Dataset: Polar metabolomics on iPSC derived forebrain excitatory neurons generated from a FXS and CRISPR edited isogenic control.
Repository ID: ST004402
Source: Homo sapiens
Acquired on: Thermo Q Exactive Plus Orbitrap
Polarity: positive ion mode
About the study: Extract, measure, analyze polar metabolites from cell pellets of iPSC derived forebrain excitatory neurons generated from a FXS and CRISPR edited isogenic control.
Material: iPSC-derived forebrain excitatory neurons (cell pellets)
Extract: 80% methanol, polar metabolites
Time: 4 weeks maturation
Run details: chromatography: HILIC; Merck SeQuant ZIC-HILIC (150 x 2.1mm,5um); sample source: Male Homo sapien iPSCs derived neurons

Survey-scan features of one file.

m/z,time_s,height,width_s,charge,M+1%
83.061,499,6.9e5,30,-,-
123.055,500,1.2e6,6,-,-
110.072,501,3.0e6,4,-,-
169.058,503,7.4e6,14,1,7
131.053,503,5.3e6,7,-,-
191.040,503,9.4e5,22,-,-
151.048,504,1.7e6,17,1,5
131.118,504,1.1e6,14,1,8
130.045,504,7.3e5,9,-,-
74.097,506,5.2e6,9,-,-
101.071,506,2.5e6,7,1,6
332.562,506,5.9e5,14,2,25
147.076,507,1.1e8,14,1,6
130.050,507,1.1e8,14,1,0
84.045,507,2.5e7,14,1,5
131.053,507,6.3e6,9,1,12
171.076,507,3.2e6,13,1,8
664.116,507,2.4e6,13,1,23
148.073,507,9.9e5,14,1,7
152.032,507,8.9e5,17,-,-
113.108,507,5.8e5,48,-,-
123.055,509,2.7e6,13,1,6
146.092,509,1.3e6,13,1,9
118.086,510,1.3e7,49,-,-
101.071,510,2.3e6,7,1,7
178.059,511,6.7e5,30,-,-
365.105,513,4.8e6,17,1,13
576.193,514,1.4e6,17,1,22
133.061,514,1.1e6,9,1,5
123.041,514,6.3e5,40,-,-
129.066,517,1.9e6,10,-,-
111.056,517,6.5e5,23,1,7
86.061,520,2.7e6,7,-,-
87.045,522,3.0e6,4,1,6
95.061,522,6.0e5,7,-,-
136.062,523,1.9e6,35,1,6
111.056,523,6.0e5,6,-,-
250.051,525,1.4e6,37,-,-
104.071,526,1.1e7,6,1,4
87.045,526,4.1e6,12,1,4
86.061,526,4.0e6,6,1,4
308.091,526,1.2e6,13,1,11
120.066,526,1.1e6,26,-,-
110.072,527,9.7e6,14,1,5
74.097,527,4.9e6,39,-,-
178.123,527,2.1e6,66,-,-
132.102,527,8.9e5,49,-,-
88.040,527,8.2e5,7,-,-
111.056,527,5.2e5,16,-,-
156.077,529,3.0e7,16,1,7
104.071,529,9.3e6,10,1,5
84.045,529,8.8e6,7,1,6
95.061,529,7.9e5,14,1,6
83.061,530,1.2e6,19,1,5
220.019,530,7.9e5,11,1,11
148.060,532,4.2e7,10,1,5
106.050,532,6.3e6,14,1,3
102.055,532,3.3e6,11,1,4
399.144,532,2.8e6,10,1,19
198.037,532,8.9e5,9,-,-
238.045,532,6.2e5,9,-,-
84.045,533,9.9e6,9,1,5
118.061,533,3.3e6,13,-,-
216.063,533,6.8e5,10,-,-
171.076,533,6.3e5,11,-,-
76.040,533,6.2e5,14,-,-
176.055,535,1.1e6,11,-,-
88.040,535,1.1e6,10,-,-
381.103,535,7.9e5,10,1,15
206.055,536,7.4e6,21,-,-
262.050,536,3.8e6,32,-,-
134.045,536,1.5e6,21,-,-
158.045,536,6.9e5,11,-,-
222.029,536,5.4e5,21,-,-
184.084,539,1.3e6,19,-,-
184.098,539,1.0e6,17,-,-
184.059,539,7.6e5,13,-,-
184.050,539,7.1e5,19,-,-
184.152,539,5.7e5,11,-,-
118.086,540,1.1e7,13,-,-
185.071,540,1.8e6,19,-,-
184.073,542,5.1e8,17,1,6
125.000,542,2.4e6,16,-,-
427.106,542,1.7e6,20,-,-
162.076,542,1.3e6,13,1,7
572.187,542,5.6e5,13,-,-
367.139,543,5.5e7,13,1,10
104.107,543,1.2e7,13,-,-
389.121,543,2.3e6,19,1,12
98.985,543,1.1e6,13,-,-
144.066,543,6.8e5,16,-,-
184.067,544,3.5e6,16,-,-
184.060,544,6.2e5,11,-,-
550.205,546,2.0e6,13,1,20
184.094,546,5.3e5,14,-,-
578.227,549,6.2e5,13,1,26
104.107,550,1.7e7,7,-,-
86.097,550,5.1e6,16,-,-
395.161,552,1.5e6,30,1,15
132.077,553,9.0e5,7,-,-
489.114,556,5.4e5,12,1,16
212.043,557,7.8e6,13,1,5
395.109,557,5.2e5,12,-,-
132.077,559,1.1e6,6,-,-
114.066,563,9.8e6,16,1,5
74.097,563,6.1e6,13,-,-
123.040,563,6.9e5,49,-,-
104.107,565,1.4e7,12,-,-
88.076,565,2.8e6,68,-,-
234.077,569,1.5e6,13,1,9
250.051,569,6.9e5,13,1,9
105.111,569,5.4e5,7,-,-
156.077,575,1.5e7,26,1,7
74.097,575,5.8e6,6,-,-
110.072,575,4.7e6,26,1,6
142.026,575,3.0e6,6,-,-
164.008,576,7.6e5,16,-,-
90.092,576,6.2e5,13,-,-
283.045,579,1.3e6,12,1,6
323.108,579,7.7e5,10,1,11
147.076,579,5.5e5,35,-,-
118.086,581,1.1e7,232,-,-
111.056,581,5.2e5,27,1,6
142.026,582,6.9e6,13,1,2
104.107,584,1.8e7,6,-,-
114.092,588,6.5e5,9,-,-
120.066,588,6.4e5,25,1,6
131.118,589,1.2e6,6,-,-
416.860,592,6.0e5,20,1,6
132.102,594,7.0e5,39,-,-
282.082,595,9.0e5,12,1,11
114.092,596,9.6e5,12,1,8
104.107,598,2.0e7,6,-,-
74.097,599,6.7e6,7,-,-
131.118,599,1.8e6,12,1,8
104.107,601,2.3e7,6,1,7
114.092,604,7.0e5,20,-,-
74.097,607,5.9e6,9,-,-
90.092,607,1.2e6,48,1,5
104.107,608,3.3e7,19,-,-
508.003,608,1.1e6,20,1,13
105.111,612,1.9e6,10,1,2
110.072,612,1.0e6,17,-,-
132.102,612,5.9e5,15,-,-
88.076,614,3.0e6,74,-,-
366.096,615,4.4e6,12,1,14
136.062,618,2.1e6,84,-,-
144.048,624,6.0e5,31,1,7
111.092,624,5.2e5,10,-,-
265.112,626,3.2e6,31,-,-
122.071,626,1.4e6,29,1,8
84.045,626,8.9e5,7,1,5
148.060,627,7.2e6,13,1,5
130.050,627,1.4e6,13,1,6
287.087,627,5.8e5,13,1,11
305.098,628,1.3e7,13,1,12
350.155,628,4.9e6,13,1,14
327.080,628,3.5e6,12,1,12
631.170,628,5.9e5,10,1,25
74.097,633,6.9e6,12,-,-
110.072,633,9.0e5,26,-,-
111.092,637,5.8e5,6,-,-
123.055,637,5.6e5,12,-,-
110.072,639,9.1e5,6,-,-
132.102,643,5.4e5,13,-,-
74.097,644,7.6e6,13,-,-
88.076,647,3.1e6,10,-,-
113.108,647,9.3e5,71,-,-
324.092,647,8.8e5,13,1,12
74.097,656,8.1e6,18,-,-
110.072,656,9.7e5,16,-,-
613.159,659,3.4e6,10,1,24
139.123,662,7.8e5,108,-,-
88.076,663,3.2e6,22,-,-
74.097,668,7.9e6,7,1,0
123.055,672,5.5e5,16,-,-
164.128,677,7.0e5,26,1,8
123.041,678,5.5e5,12,-,-
104.107,681,5.9e6,20,-,-
113.108,683,9.5e5,9,-,-
110.072,685,6.8e5,19,-,-
74.097,687,8.7e6,16,-,-
88.076,687,3.1e6,22,-,-
123.040,688,5.8e5,13,-,-
123.055,688,5.6e5,20,-,-
104.107,691,4.3e6,22,-,-
88.076,696,3.3e6,19,-,-
113.108,696,1.0e6,9,-,-
139.123,696,9.3e5,36,-,-
123.040,700,5.8e5,9,-,-
113.108,709,9.7e5,12,-,-
139.123,712,9.7e5,13,-,-
104.107,714,3.5e6,16,-,-
88.076,714,3.2e6,12,-,-
139.123,716,1.0e6,7,-,-
123.040,716,6.0e5,16,1,14
113.108,717,1.0e6,9,-,-
74.097,719,9.8e6,32,-,-
123.040,722,6.0e5,10,1,14
110.072,728,5.5e5,13,-,-
74.097,729,9.9e6,12,1,5
110.072,735,5.5e5,25,-,-
139.123,736,1.1e6,29,-,-
74.097,738,1.1e7,19,-,-
88.076,738,3.3e6,9,-,-
136.062,738,8.1e5,38,-,-
74.097,742,1.1e7,6,-,-
113.108,742,1.2e6,31,-,-
123.055,742,5.4e5,20,-,-
88.076,744,3.3e6,15,-,-
88.076,752,3.0e6,10,-,-
139.123,755,1.1e6,16,-,-
146.980,759,5.3e5,12,-,-
123.041,761,6.5e5,36,1,14
113.108,762,1.2e6,23,-,-
147.113,764,5.6e6,17,1,6
130.086,764,3.9e6,19,1,7
123.055,764,5.8e5,19,-,-
322.077,765,2.9e6,12,1,14
84.081,765,1.9e6,14,1,6
246.181,765,1.9e6,16,1,13
344.058,765,1.7e6,12,1,11
367.134,765,6.2e5,10,1,13
74.097,767,1.2e7,28,-,-
138.074,767,1.7e6,29,1,3
74.097,770,1.1e7,9,1,5
137.071,771,2.2e7,29,-,-
139.123,774,1.1e6,13,-,-
136.062,777,7.4e5,43,-,-
123.055,778,5.9e5,22,-,-
74.097,783,1.3e7,13,1,0
113.108,783,1.2e6,13,-,-
75.100,783,6.3e5,19,-,-
123.040,784,6.6e5,9,-,-
123.055,793,6.2e5,19,-,-
74.097,796,1.3e7,26,-,-
175.119,797,2.6e7,25,1,7
88.076,799,3.3e6,13,1,5
139.123,804,1.2e6,39,-,-
137.071,806,6.8e5,16,-,-
146.980,809,8.9e5,97,-,-
144.982,810,2.0e6,116,-,-
74.097,813,1.4e7,13,1,0
113.108,813,1.2e6,22,-,-
74.097,816,1.3e7,6,1,5
88.076,816,3.4e6,12,-,-
136.062,816,7.1e5,16,-,-
123.055,816,6.2e5,49,-,-
113.108,822,1.1e6,10,-,-
112.087,822,5.6e5,64,-,-
139.123,833,1.2e6,19,-,-
74.097,842,1.4e7,22,-,-
88.076,844,3.5e6,13,-,-
113.108,844,1.1e6,20,-,-
123.041,844,7.5e5,35,-,-
139.123,848,1.3e6,15,-,-
113.108,852,1.2e6,35,-,-
74.097,854,1.5e7,10,1,5
139.123,855,1.2e6,35,-,-
136.062,855,7.7e5,139,-,-
123.055,855,6.0e5,26,-,-
88.076,858,3.5e6,15,-,-
88.076,867,3.5e6,10,-,-
74.097,871,1.5e7,28,-,-
123.055,876,6.6e5,10,-,-
113.108,886,1.1e6,7,-,-
123.041,886,7.9e5,22,-,-
75.101,886,6.7e5,6,-,-
139.123,889,1.1e6,9,-,-
123.055,896,6.3e5,19,-,-
74.097,897,1.5e7,19,-,-
139.123,897,1.2e6,7,-,-
123.041,906,7.3e5,26,-,-
104.107,906,7.0e5,15,-,-
74.097,907,1.5e7,6,1,4
139.123,907,1.3e6,13,-,-
74.097,912,1.5e7,20,-,-
88.076,912,3.5e6,10,-,-
139.018,912,5.1e5,167,-,-
75.100,916,7.3e5,17,-,-
114.092,921,5.2e5,55,-,-
104.107,923,6.1e5,7,-,-
74.097,925,1.3e7,6,-,-
123.055,925,7.1e5,10,-,-
88.076,928,3.5e6,13,-,-
113.108,929,1.1e6,10,-,-
72.081,931,1.1e6,91,-,-
88.076,932,3.5e6,7,-,-
123.040,934,7.3e5,52,-,-
88.076,935,3.3e6,9,-,-
113.108,935,1.0e6,6,-,-
123.055,938,6.5e5,16,-,-
74.097,942,1.5e7,12,1,0
139.123,944,1.2e6,9,-,-
72.081,944,1.2e6,13,-,-
113.108,944,1.1e6,9,-,-
123.055,944,6.6e5,17,-,-
74.097,945,1.5e7,7,-,-
88.076,945,3.6e6,10,-,-
90.092,945,8.2e5,187,-,-
104.107,947,5.6e5,52,-,-
139.123,954,2.1e6,20,-,-
114.092,954,6.8e5,16,-,-
88.076,955,3.6e6,22,-,-
113.108,955,1.8e6,26,-,-
75.100,955,8.2e5,20,-,-
100.112,955,5.3e5,65,-,-
74.097,957,1.7e7,10,1,4
114.092,958,5.6e5,7,-,-
74.097,964,1.7e7,16,1,0
75.100,964,8.1e5,10,-,-
139.123,968,1.3e6,7,-,-
123.055,970,6.7e5,16,-,-
114.092,971,5.6e5,15,-,-
139.123,979,1.2e6,7,-,-
113.108,979,1.1e6,7,-,-
114.092,982,5.4e5,7,-,-
113.108,983,1.0e6,9,-,-
